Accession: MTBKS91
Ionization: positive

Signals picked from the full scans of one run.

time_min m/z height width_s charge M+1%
0.94 314.108 1.0e5 16 - -
0.94 462.182 9.9e4 8 - -
0.94 241.128 9.9e4 10 - -
0.94 148.048 9.7e4 11 - -
0.94 323.074 9.5e4 5 - -
0.94 187.108 9.4e4 5 - -
0.94 251.053 9.2e4 5 - -
0.94 109.028 7.2e4 11 - -
0.94 579.581 6.9e4 16 - -
0.94 147.284 6.6e4 14 - -
0.94 176.092 6.5e4 8 - -
0.94 166.053 5.8e4 10 - -
0.94 231.027 5.1e4 11 - -
0.94 188.830 4.9e4 14 - -
0.96 728.143 4.4e5 5 - -
0.96 543.132 4.1e5 5 - -
0.96 690.187 4.0e5 6 - -
0.96 175.108 3.8e5 5 - -
0.96 279.047 3.3e5 24 - -
0.96 476.161 3.3e5 6 - -
0.96 695.134 3.2e5 4 - -
0.96 335.064 2.8e5 5 - -
0.96 124.039 2.7e5 5 - -
0.96 263.016 2.7e5 8 - -
0.96 362.999 2.7e5 5 - -
0.96 277.068 2.4e5 5 - -
0.96 214.995 2.1e5 4 - -
0.96 349.067 1.9e5 4 - -
0.96 339.155 1.7e5 4 - -
0.96 179.048 1.6e5 5 - -
0.96 136.076 1.6e5 4 - -
0.96 222.097 1.5e5 6 - -
0.96 364.065 1.5e5 5 - -
0.96 193.071 1.5e5 26 - -
0.96 158.081 1.3e5 6 - -
0.96 609.191 1.3e5 5 - -
0.96 446.187 1.1e5 6 - -
0.96 181.071 1.0e5 8 - -
0.96 188.850 8.6e4 19 - -
0.96 205.107 8.6e4 11 - -
0.96 460.166 8.4e4 6 - -
0.96 393.043 8.3e4 5 - -
0.96 305.027 8.3e4 6 - -
0.96 159.051 8.2e4 23 - -
0.96 188.866 8.2e4 23 - -
0.96 188.854 8.2e4 19 - -
0.96 188.871 8.0e4 30 - -
0.96 188.875 7.5e4 27 - -
0.96 233.063 7.2e4 10 - -
0.96 188.845 7.2e4 25 - -
0.96 188.865 7.0e4 12 - -
0.96 206.102 6.9e4 11 - -
0.96 579.521 6.7e4 10 - -
0.96 144.102 6.5e4 10 - -
0.96 188.838 6.3e4 20 - -
0.96 172.985 6.1e4 7 - -
0.96 335.038 6.0e4 6 - -
0.96 330.059 5.8e4 10 - -
0.96 472.246 5.2e4 17 - -
0.96 328.160 5.1e4 7 - -
0.98 116.034 2.2e5 23 - -
0.98 277.032 1.4e5 10 - -
0.98 313.124 9.9e4 6 - -
0.98 192.032 8.2e4 23 - -
0.98 579.559 8.0e4 6 - -
0.98 616.009 7.8e4 8 - -
0.98 188.879 7.2e4 30 - -
0.98 329.127 7.0e4 13 - -
0.98 188.889 5.6e4 25 - -
0.98 164.092 4.7e4 38 - -
0.98 271.081 4.5e4 23 - -
0.98 316.124 3.9e4 8 - -
1.00 578.054 4.4e5 8 1 15
1.00 611.063 2.1e5 10 1 20
1.00 149.057 1.6e5 20 - -
1.00 803.090 1.6e5 8 - -
1.00 366.923 1.4e5 8 - -
1.00 709.040 9.7e4 10 - -
1.00 134.064 9.7e4 23 - -
1.00 441.064 9.2e4 11 - -
1.00 188.885 6.5e4 25 - -
1.00 305.063 5.9e4 8 - -
1.00 528.976 5.6e4 8 - -
1.00 197.842 5.5e4 23 - -
1.00 915.224 5.2e4 12 - -
1.00 188.896 4.8e4 20 - -
1.00 680.033 4.5e4 17 - -
1.00 296.098 3.9e4 13 - -
1.00 188.900 3.6e4 14 - -
1.02 587.094 2.7e5 14 - -
1.02 146.081 1.7e5 28 - -
1.02 558.950 1.6e5 10 - -
1.02 615.044 1.6e5 11 - -
1.02 395.067 1.3e5 18 - -
1.02 282.082 1.2e5 13 - -
1.02 765.134 1.1e5 13 - -
1.02 653.001 1.0e5 5 - -
1.02 197.847 9.4e4 20 - -
1.02 596.906 9.2e4 6 - -
1.02 788.934 6.9e4 7 - -
1.02 408.090 5.4e4 18 - -
1.02 326.587 5.0e4 19 - -
1.02 750.978 4.7e4 7 - -
1.02 807.073 4.5e4 8 - -
1.02 444.999 3.5e4 11 - -
1.04 148.073 3.3e5 10 - -
1.04 298.077 1.5e5 13 - -
1.04 298.993 1.3e5 18 - -
1.04 148.049 1.2e5 15 - -
1.04 325.088 1.0e5 14 - -
1.04 767.158 8.7e4 13 - -
1.04 138.091 8.2e4 14 - -
1.04 498.929 7.0e4 7 - -
1.04 576.133 4.2e4 19 - -
1.06 230.996 2.2e5 14 - -
1.06 326.072 2.0e5 15 - -
1.06 231.012 7.0e4 12 - -
1.06 579.294 6.4e4 9 - -
1.06 230.966 6.0e4 5 - -
1.06 579.264 5.9e4 9 - -
1.06 493.044 5.5e4 17 - -
1.06 520.151 4.6e4 17 - -
1.06 327.116 4.6e4 22 - -
1.06 579.220 4.2e4 9 - -
1.06 244.022 4.2e4 8 - -
1.06 407.031 4.0e4 12 - -
1.06 200.032 3.8e4 8 - -
1.06 480.096 3.2e4 11 - -
1.10 140.011 6.7e4 17 - -
1.10 579.390 5.8e4 13 - -
1.10 491.020 4.8e4 12 - -
1.10 231.015 4.7e4 9 - -
1.10 149.067 4.6e4 9 - -
1.10 579.323 4.3e4 7 - -
1.10 307.102 4.1e4 15 - -
1.10 591.110 3.8e4 14 - -
1.12 575.130 1.9e5 18 - -
1.14 230.997 1.1e5 11 - -
1.14 459.111 5.7e4 21 - -
1.14 362.144 4.5e4 14 - -
1.14 579.352 4.5e4 10 - -
1.16 310.113 3.9e5 21 1 14
1.16 259.092 1.4e5 9 - -
1.16 441.100 9.5e4 15 - -
1.16 392.071 7.1e4 14 - -
1.16 579.341 6.2e4 13 - -
1.16 588.097 5.1e4 14 - -
1.16 251.076 4.3e4 15 - -
1.16 228.026 4.2e4 8 - -
1.16 535.151 4.2e4 15 - -
1.16 262.040 3.8e4 12 - -
1.16 579.475 3.7e4 12 - -
1.16 579.441 3.3e4 11 - -
1.18 292.102 2.8e5 14 1 9
1.18 109.032 1.5e5 24 - -
1.18 361.134 9.3e4 24 - -
1.18 243.026 7.2e4 11 - -
1.18 524.197 5.3e4 12 - -
1.18 386.089 5.2e4 13 - -
1.18 579.375 4.9e4 13 - -
1.18 172.985 4.5e4 8 - -
1.18 351.078 4.2e4 26 - -
1.18 226.071 3.9e4 13 - -
1.18 322.113 3.7e4 12 - -
1.18 179.055 3.1e4 16 - -
1.20 470.150 1.5e5 23 - -
1.20 552.177 1.1e5 13 - -
1.20 159.042 7.5e4 15 - -
1.20 225.016 6.8e4 21 - -
1.20 326.595 4.0e4 9 - -
1.22 343.123 3.1e5 18 1 11
1.22 289.092 2.0e5 26 1 16
1.22 253.128 7.4e4 26 - -
1.22 291.047 7.3e4 22 - -
1.22 259.081 6.1e4 16 - -
1.22 517.125 3.9e4 7 - -
1.22 818.413 2.9e4 9 - -
1.24 296.057 7.4e4 12 - -
1.24 157.049 6.7e4 28 - -
1.24 619.044 6.2e4 27 - -
1.24 378.160 5.3e4 12 - -
1.24 298.062 5.0e4 11 - -
1.24 324.092 4.9e4 6 - -
1.24 355.123 4.9e4 24 - -
1.24 305.086 4.9e4 7 - -
1.24 189.076 3.6e4 5 - -
1.24 388.094 3.1e4 6 - -
1.24 233.063 2.8e4 10 - -
1.26 340.124 3.5e5 9 1 14
1.26 277.103 2.1e5 16 1 14
1.26 175.060 1.3e5 12 - -
1.26 390.124 1.3e5 16 - -
1.26 361.153 1.1e5 13 - -
1.26 210.097 1.0e5 11 - -
1.26 290.076 9.0e4 10 - -
1.26 275.016 4.8e4 5 - -
1.26 474.218 4.5e4 7 - -
1.26 625.276 3.7e4 16 - -
1.26 282.589 3.6e4 10 - -
1.26 417.062 3.4e4 7 - -
